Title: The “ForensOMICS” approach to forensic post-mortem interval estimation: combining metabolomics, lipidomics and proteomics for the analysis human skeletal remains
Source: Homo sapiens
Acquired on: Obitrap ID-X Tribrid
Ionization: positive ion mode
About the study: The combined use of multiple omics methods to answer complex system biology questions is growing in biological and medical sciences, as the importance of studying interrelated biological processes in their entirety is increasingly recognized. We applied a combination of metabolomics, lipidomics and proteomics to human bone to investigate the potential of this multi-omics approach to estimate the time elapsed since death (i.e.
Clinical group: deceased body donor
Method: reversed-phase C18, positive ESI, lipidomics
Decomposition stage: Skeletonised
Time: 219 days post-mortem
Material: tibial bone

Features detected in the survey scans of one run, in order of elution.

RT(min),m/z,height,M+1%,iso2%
4.71,528.4056,4.4e5,13,-
4.71,475.4337,4.0e5,-,-
4.71,666.1303,2.5e5,-,-
4.71,631.4500,1.7e5,-,-
4.71,492.8653,1.7e5,-,-
4.75,1067.6740,4.1e5,72,34
4.75,1064.7319,3.8e5,66,-
4.75,1090.7494,2.1e5,77,-
4.76,1041.6577,7.4e5,64,25
4.76,531.3865,4.4e5,-,-
4.76,1045.6918,3.3e5,66,37
4.76,719.5688,3.0e5,-,-
4.76,622.4392,2.7e5,-,-
4.76,663.4612,2.6e5,-,-
4.77,516.4770,6.9e5,41,-
4.77,1019.6761,4.6e5,65,30
4.77,443.3351,3.5e5,-,-
4.77,429.3185,3.0e5,-,-
4.77,487.3606,3.0e5,-,-
4.77,575.4123,2.9e5,-,-
4.77,400.4150,2.8e5,40,-
4.77,546.4874,2.3e5,-,-
4.77,473.3447,2.3e5,-,-
4.77,1053.6435,1.7e5,102,-
4.78,1106.7431,3.6e5,-,-
4.78,590.4804,2.4e5,-,-
4.79,1084.7611,4.3e5,79,-
4.83,536.5031,4.9e5,39,-
4.83,516.4046,2.0e5,37,-
4.84,1129.8185,3.0e5,66,33
4.84,1107.7465,2.5e5,42,-
4.84,805.5704,2.1e5,-,-
4.84,510.4876,2.0e5,-,-
4.85,550.4613,7.6e5,-,-
4.85,575.4125,2.8e5,-,-
4.85,619.4383,2.1e5,-,-
4.85,1138.7517,1.9e5,102,-
4.85,561.3965,1.8e5,-,-
4.85,750.6093,1.7e5,44,-
4.85,517.3706,1.7e5,-,-
